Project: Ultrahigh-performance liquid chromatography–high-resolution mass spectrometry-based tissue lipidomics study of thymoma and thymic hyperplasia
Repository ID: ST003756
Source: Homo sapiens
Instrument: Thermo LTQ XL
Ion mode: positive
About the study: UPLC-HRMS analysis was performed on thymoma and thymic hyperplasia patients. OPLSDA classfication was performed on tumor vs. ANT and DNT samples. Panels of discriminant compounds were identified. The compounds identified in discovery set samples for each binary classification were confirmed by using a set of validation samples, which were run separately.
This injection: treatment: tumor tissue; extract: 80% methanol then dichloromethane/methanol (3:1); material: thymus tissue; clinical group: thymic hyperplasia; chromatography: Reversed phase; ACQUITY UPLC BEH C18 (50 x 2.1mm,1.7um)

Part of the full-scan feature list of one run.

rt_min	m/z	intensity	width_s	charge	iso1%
8.62	907.610	3.9e4	11	-	-
8.62	762.527	3.4e4	36	-	-
8.62	756.553	3.0e4	13	-	-
8.62	888.647	1.8e4	5	-	-
8.62	743.579	1.7e4	17	-	-
8.62	702.533	1.7e4	5	-	-
8.63	734.639	5.6e4	10	-	-
8.63	848.555	2.6e4	24	-	-
8.63	618.500	2.2e4	12	-	-
8.63	754.565	2.1e4	12	-	-
8.63	814.576	2.0e4	14	-	-
8.63	761.481	1.7e4	8	-	-
8.65	760.461	3.5e4	11	-	-
8.65	734.454	2.3e4	6	-	-
8.65	812.668	2.3e4	10	-	-
8.65	756.591	2.1e4	10	-	-
8.66	786.523	8.3e4	6	-	-
8.66	812.646	7.3e4	10	1	17
8.66	786.692	5.3e4	13	-	-
8.66	812.581	5.2e4	26	-	-
8.66	787.463	2.1e4	6	-	-
8.66	199.946	1.8e4	25	-	-
8.66	137.045	1.7e4	25	-	-
8.68	809.587	7.6e4	36	-	-
8.69	787.497	4.0e4	18	-	-
8.69	786.770	2.9e4	5	-	-
8.69	762.624	2.1e4	3	-	-
8.69	189.982	1.4e4	12	-	-
8.71	815.624	7.2e4	12	-	-
8.71	199.954	2.7e4	15	-	-
8.71	199.958	2.5e4	12	-	-
8.72	787.702	5.0e4	17	1	45
8.72	786.358	4.7e4	14	3	202
8.72	193.360	2.3e4	20	-	-
8.72	734.492	2.1e4	12	-	-
8.72	171.912	1.7e4	15	-	-
8.74	199.951	5.6e4	5	-	-
8.74	786.871	3.7e4	13	2	66
8.74	786.325	3.4e4	17	2	100
8.74	786.886	3.3e4	11	-	-
8.74	787.777	3.0e4	18	-	-
8.74	797.589	2.7e4	21	-	-
8.74	618.508	2.3e4	9	-	-
8.74	786.267	2.2e4	5	-	-
8.74	786.946	2.1e4	7	-	-
8.74	787.001	1.9e4	13	-	-
8.74	902.569	1.7e4	16	-	-
8.74	821.585	1.6e4	16	-	-
8.75	786.500	8.1e4	10	1	53
8.75	786.476	7.6e4	10	1	43
8.75	824.555	4.3e4	7	-	-
8.75	787.490	3.5e4	10	-	-
8.75	786.301	3.1e4	13	-	-
8.77	786.368	4.7e4	15	3	177
8.77	786.317	4.6e4	6	2	83
8.77	786.350	4.4e4	13	2	103
8.77	196.904	4.4e4	23	-	-
8.77	786.250	4.3e4	8	2	132
8.77	789.172	3.7e4	13	1	57
8.77	786.843	3.4e4	10	-	-
8.77	786.952	3.2e4	5	2	103
8.77	786.290	2.8e4	8	1	61
8.77	786.967	2.6e4	12	2	124
8.77	786.233	2.6e4	10	-	-
8.77	728.550	2.6e4	12	-	-
8.77	718.576	1.6e4	6	-	-
8.78	761.569	1.2e5	9	-	-
8.78	196.653	9.9e4	22	2	15
8.78	198.081	7.9e4	12	-	-
8.78	812.588	4.3e4	10	-	-
8.78	196.778	3.5e4	15	-	-
8.78	786.283	3.5e4	10	2	152
8.78	789.546	3.2e4	8	-	-
8.78	787.026	2.3e4	4	-	-
8.78	315.567	2.0e4	10	-	-
8.78	786.173	2.0e4	6	-	-
8.78	757.558	1.9e4	26	-	-
8.78	787.037	1.9e4	8	3	132
8.78	805.574	1.7e4	15	2	97
8.79	283.742	1.1e5	83	-	-
8.79	760.512	3.8e4	8	-	-
8.79	174.803	3.4e4	10	-	-
8.79	810.513	3.4e4	15	-	-
8.79	966.419	3.1e4	6	-	-
8.79	198.077	2.5e4	9	-	-
8.79	692.522	2.3e4	11	-	-
8.79	241.607	2.2e4	11	-	-
8.79	283.645	1.6e4	3	-	-
8.79	171.800	1.5e4	15	-	-
8.79	174.913	1.5e4	8	-	-
8.81	786.684	1.3e5	16	1	37
8.81	787.655	9.0e4	10	1	37
8.81	786.420	6.1e4	12	3	151
8.81	786.800	4.1e4	13	1	63
8.81	786.379	4.1e4	13	3	175
8.81	174.691	3.9e4	9	-	-
8.81	786.240	2.8e4	12	1	56
8.81	786.208	2.1e4	11	-	-
8.81	199.619	2.0e4	19	-	-
8.81	238.144	1.9e4	25	-	-
8.81	798.091	1.9e4	16	-	-
8.81	787.834	1.7e4	6	-	-
8.82	786.486	9.4e4	12	-	-
8.82	788.574	6.3e4	15	-	-
8.82	786.859	3.6e4	12	2	60
8.82	786.334	2.9e4	13	-	-
8.82	799.803	2.5e4	6	-	-
8.82	787.847	2.4e4	11	-	-
8.82	787.010	2.1e4	6	-	-
8.82	793.049	2.0e4	15	-	-
8.82	786.259	1.9e4	12	-	-
8.82	789.493	1.4e4	4	-	-
8.84	786.514	1.0e5	16	1	52
8.84	786.731	8.2e4	17	1	48
8.84	198.086	7.6e4	7	-	-
8.84	786.465	6.3e4	18	-	-
8.84	787.787	4.1e4	13	-	-
8.84	787.720	3.7e4	12	-	-
8.84	429.516	3.3e4	5	-	-
8.84	786.309	2.8e4	15	-	-
8.84	810.476	2.8e4	6	-	-
8.84	810.733	2.7e4	12	-	-
8.84	786.894	2.3e4	9	-	-
8.84	810.455	2.1e4	10	-	-
8.84	780.237	2.1e4	16	-	-
8.84	786.956	2.1e4	9	-	-
8.84	848.556	1.8e4	11	-	-
8.84	663.452	1.4e4	11	-	-
8.85	810.637	1.4e5	20	-	-
8.85	760.536	6.1e4	13	-	-
8.85	811.662	3.3e4	10	-	-
8.85	836.637	3.2e4	17	-	-
8.85	870.552	2.0e4	17	-	-
8.87	811.570	8.1e4	15	-	-
8.87	786.500	6.6e4	14	-	-
8.87	761.629	6.1e4	16	1	35
8.87	810.497	2.4e4	20	-	-
8.87	758.628	2.3e4	11	-	-
8.87	787.239	2.0e4	7	-	-
8.87	786.942	1.5e4	6	-	-
8.88	540.534	8.9e4	11	1	32
8.88	810.519	3.9e4	11	-	-
8.88	743.544	1.5e4	11	-	-
8.90	750.593	4.5e4	14	-	-
8.90	761.668	1.8e4	11	-	-
8.90	787.388	1.8e4	7	-	-
8.90	198.161	1.5e4	46	-	-
8.91	764.559	7.6e4	10	1	46
8.91	799.793	3.9e4	31	-	-
8.91	810.708	3.5e4	16	-	-
8.91	811.684	3.4e4	11	-	-
8.91	429.508	3.0e4	7	-	-
8.91	786.816	2.8e4	12	-	-
8.91	811.540	2.8e4	11	-	-
8.91	658.540	2.7e4	9	-	-
8.91	760.485	2.6e4	8	-	-
8.91	966.388	2.4e4	7	-	-
8.91	728.604	2.4e4	17	-	-
8.91	618.490	2.3e4	7	-	-
8.91	825.559	2.1e4	21	-	-
8.91	787.835	2.0e4	4	-	-
8.91	283.548	1.6e4	46	-	-
8.91	721.547	1.6e4	15	-	-
8.91	792.316	1.6e4	12	-	-
8.92	198.080	8.3e4	10	-	-
8.92	811.545	2.4e4	4	-	-
8.92	760.442	1.6e4	7	-	-
8.92	197.999	1.6e4	45	-	-
8.92	241.599	1.5e4	7	-	-
8.94	786.707	7.7e4	11	-	-
8.94	811.673	2.8e4	15	-	-
8.94	810.482	2.4e4	10	-	-
8.94	810.499	2.4e4	17	-	-
8.94	304.300	1.6e4	26	-	-
8.95	198.081	6.3e4	16	-	-
8.95	786.932	1.9e4	10	-	-
8.95	729.607	1.5e4	10	-	-
8.97	809.652	1.5e5	24	-	-
8.97	787.510	3.1e4	6	-	-
8.97	761.642	2.3e4	20	-	-
8.97	906.591	2.1e4	8	-	-
8.97	787.061	1.6e4	6	-	-
8.98	787.711	2.3e4	9	-	-
8.98	773.589	1.9e4	23	-	-
9.00	768.452	2.7e4	9	-	-
9.00	799.603	1.5e4	11	-	-
9.01	768.603	6.4e4	10	1	50
9.01	838.614	4.3e4	4	-	-
9.01	768.682	2.5e4	13	-	-
9.01	768.693	1.7e4	10	-	-
9.03	796.638	3.4e4	11	-	-
9.03	768.479	2.4e4	8	-	-
9.03	768.441	1.9e4	11	-	-
9.03	705.591	1.8e4	16	-	-
9.03	760.675	1.8e4	6	-	-
9.04	769.521	4.8e4	9	1	42
9.04	199.953	4.5e4	16	-	-
9.04	627.493	2.9e4	14	-	-
9.04	769.493	2.4e4	10	-	-
9.04	786.833	2.1e4	9	-	-
9.04	966.419	2.1e4	4	-	-
9.06	192.141	3.4e4	15	-	-
9.06	790.534	3.3e4	13	-	-
9.06	758.608	2.1e4	14	-	-
9.06	852.505	1.5e4	7	-	-
9.06	170.680	1.5e4	7	-	-
9.06	174.160	1.4e4	31	-	-
9.07	820.620	1.5e5	16	1	49
9.07	785.590	1.3e5	49	-	-
9.07	603.517	2.6e4	11	-	-
9.07	799.801	2.4e4	17	-	-
9.07	170.792	1.7e4	9	-	-
9.07	618.515	1.6e4	5	-	-
9.07	192.392	1.5e4	16	-	-
9.09	882.606	7.7e4	10	1	58
9.09	768.617	7.0e4	13	-	-
9.09	768.502	6.7e4	12	1	33
9.09	768.492	4.9e4	10	1	71
9.09	628.515	2.6e4	7	1	60
9.09	811.544	2.2e4	6	-	-
9.09	888.647	2.2e4	33	-	-
9.09	627.526	1.9e4	11	-	-
9.09	734.517	1.5e4	12	-	-
9.10	760.564	9.3e4	15	-	-
9.10	768.627	4.9e4	11	-	-
9.10	198.077	4.8e4	18	-	-
9.10	627.513	2.8e4	19	-	-
9.10	768.703	1.9e4	11	-	-
9.10	654.523	1.6e4	12	-	-
9.10	768.412	1.5e4	9	-	-
9.11	824.614	7.0e4	22	-	-
9.11	577.492	2.0e4	12	1	47
9.13	810.643	6.8e4	13	1	52
9.13	769.596	4.9e4	14	-	-
9.13	768.480	3.2e4	9	1	60
9.13	782.606	2.9e4	13	-	-
9.13	811.679	1.9e4	7	-	-
9.14	628.505	3.4e4	8	-	-
9.14	786.478	3.2e4	28	3	77
9.14	832.583	3.1e4	11	-	-
9.14	786.744	3.0e4	18	-	-
9.14	429.536	2.7e4	9	-	-
9.14	816.564	2.1e4	21	-	-
9.14	758.625	1.9e4	13	-	-
9.14	760.692	1.8e4	5	-	-
9.16	198.085	5.5e4	4	-	-
9.16	786.719	4.3e4	22	-	-
9.16	825.618	3.3e4	21	-	-
9.16	837.545	2.2e4	12	-	-
9.16	768.656	1.5e4	8	-	-
9.17	198.082	5.9e4	10	-	-
9.17	653.519	1.9e4	15	-	-
9.17	820.583	1.5e4	47	-	-
9.19	786.494	4.0e4	13	-	-
9.19	788.632	3.4e4	11	-	-
9.19	769.528	2.7e4	9	-	-
9.19	760.539	2.6e4	15	-	-
9.19	786.778	2.1e4	18	-	-
9.19	932.622	1.7e4	23	-	-
9.19	778.576	1.5e4	11	-	-
9.20	721.584	3.1e4	10	-	-
9.20	788.561	2.8e4	5	-	-
9.20	780.635	1.9e4	11	-	-
9.20	787.889	1.7e4	6	-	-
9.22	787.702	2.1e4	22	-	-
9.22	787.730	1.8e4	13	-	-
9.22	889.651	1.6e4	29	-	-
9.23	768.585	1.1e5	11	-	-
9.23	786.675	9.6e4	16	-	-
9.23	762.530	2.5e4	16	-	-
9.23	786.809	2.2e4	8	-	-
9.23	966.430	2.0e4	11	-	-
9.23	553.538	1.4e4	11	-	-
9.25	786.536	1.1e5	17	1	46
9.25	791.580	4.1e4	5	-	-
9.25	184.073	3.3e4	13	-	-
9.25	786.784	2.4e4	10	1	68
9.25	787.762	1.7e4	12	-	-
9.26	786.682	7.3e4	14	-	-
9.26	811.646	2.8e4	11	-	-
9.26	429.528	2.7e4	16	-	-
9.26	734.540	2.3e4	34	-	-
9.26	825.560	1.9e4	12	-	-
9.26	762.612	1.9e4	9	-	-
9.26	880.592	1.7e4	7	-	-
9.28	787.640	1.3e5	8	-	-
9.28	786.500	4.1e4	18	-	-
9.28	761.626	3.1e4	9	-	-
9.28	770.587	2.0e4	5	-	-
9.28	627.499	1.5e4	8	-	-
9.28	796.592	1.4e4	6	-	-
9.29	198.081	5.2e4	6	-	-
9.29	392.288	2.1e4	23	-	-
9.31	687.201	6.1e4	11	1	46
9.31	810.646	4.4e4	20	-	-
9.32	794.624	4.2e4	9	1	59
9.32	552.535	3.1e4	11	-	-
9.32	786.356	2.0e4	13	-	-
9.32	786.425	1.8e4	15	-	-
9.33	787.551	3.4e4	7	-	-
9.33	603.507	1.6e4	7	-	-
9.33	274.275	1.5e4	29	-	-
9.35	790.610	3.3e4	6	-	-
9.35	907.611	1.6e4	16	-	-
9.36	812.710	5.0e4	11	-	-
9.36	605.522	2.8e4	7	-	-
9.36	802.574	2.3e4	18	-	-
9.36	788.645	1.5e4	11	-	-
9.38	812.580	1.5e5	6	-	-
9.38	812.568	6.8e4	8	-	-
9.38	771.576	6.6e4	15	-	-
9.38	813.665	6.1e4	5	-	-
9.38	786.668	5.9e4	22	-	-
9.38	198.083	5.7e4	5	-	-
9.38	813.684	2.9e4	14	-	-
9.38	812.471	2.4e4	13	-	-
9.38	877.547	2.0e4	13	-	-
9.39	813.543	3.2e4	22	-	-
9.39	746.624	2.8e4	6	-	-
9.39	605.531	1.4e4	21	-	-
9.41	203.157	4.0e4	18	-	-
9.41	199.959	2.9e4	5	-	-
9.41	203.408	2.1e4	17	-	-
9.41	814.581	2.0e4	14	-	-
9.41	850.571	1.7e4	17	1	68
9.42	605.511	2.9e4	16	1	63
9.42	714.544	2.3e4	12	-	-
9.42	813.720	1.8e4	9	-	-
9.42	793.586	1.6e4	9	-	-
9.42	541.538	1.5e4	32	-	-
9.44	840.637	7.3e4	26	1	31
9.44	812.738	3.9e4	11	1	35
9.44	199.955	3.7e4	35	-	-
9.44	812.508	3.6e4	16	-	-
9.44	812.492	2.7e4	18	-	-
9.44	790.519	1.9e4	12	-	-
9.44	812.385	1.7e4	4	3	213
9.44	315.578	1.5e4	14	-	-
9.44	812.343	1.5e4	6	2	109
9.45	790.529	3.9e4	12	-	-
9.45	790.589	3.8e4	18	-	-
9.45	785.652	2.1e4	18	-	-
9.45	199.865	1.4e4	12	-	-
9.47	812.516	3.9e4	9	-	-
9.47	914.662	3.1e4	12	1	59
9.47	604.518	1.8e4	19	-	-
9.48	812.659	1.4e5	18	1	49
9.48	786.571	1.2e5	12	-	-
9.48	812.534	4.0e4	15	-	-
9.48	199.952	3.5e4	6	-	-
9.48	606.524	2.0e4	24	-	-
9.48	767.541	1.8e4	12	-	-
9.50	812.558	9.4e4	18	1	49
9.50	812.669	6.1e4	15	1	56
9.50	787.550	2.5e4	6	-	-
9.50	734.623	2.4e4	7	-	-
9.50	760.647	2.1e4	13	-	-
9.50	791.532	1.8e4	12	-	-
9.50	774.626	1.6e4	10	-	-
9.51	812.571	1.0e5	10	1	34
9.51	812.695	6.2e4	15	1	51
9.51	745.620	5.5e4	15	-	-
9.51	198.079	5.4e4	14	-	-
9.51	786.676	4.4e4	11	1	43
9.51	786.535	3.9e4	14	-	-
9.51	199.955	3.6e4	10	-	-
9.51	812.725	3.5e4	12	-	-
9.51	799.811	2.1e4	50	-	-
9.51	810.681	1.5e4	11	-	-
9.53	786.660	4.2e4	11	-	-
9.53	828.505	1.8e4	9	-	-
9.53	760.657	1.8e4	11	-	-
9.53	338.333	1.8e4	5	-	-
9.54	744.609	2.5e4	10	-	-
9.54	761.613	2.3e4	24	-	-
9.54	761.557	2.0e4	11	-	-
9.54	813.711	2.0e4	9	-	-
9.54	606.501	1.6e4	11	-	-
9.55	797.650	5.8e4	17	-	-
9.55	787.643	5.2e4	19	-	-
9.55	760.621	4.0e4	38	-	-
9.55	744.531	2.9e4	6	-	-
9.55	850.630	1.7e4	19	-	-
9.55	763.610	1.7e4	12	-	-
9.55	627.498	1.5e4	29	-	-
9.57	826.620	3.1e4	11	-	-
9.57	429.537	2.5e4	10	-	-
9.57	273.494	2.4e4	16	-	-
9.57	786.707	1.8e4	9	-	-
9.57	813.689	1.7e4	11	-	-
9.57	780.580	1.7e4	22	-	-
9.58	720.561	4.1e4	16	1	44
9.58	810.578	3.5e4	29	-	-
9.58	811.648	1.8e4	20	-	-
9.58	605.494	1.6e4	4	-	-
9.58	772.611	1.4e4	12	-	-
9.60	198.077	5.2e4	6	-	-
9.60	798.655	3.1e4	9	-	-
9.60	846.636	2.1e4	11	-	-
9.60	791.585	1.7e4	4	-	-
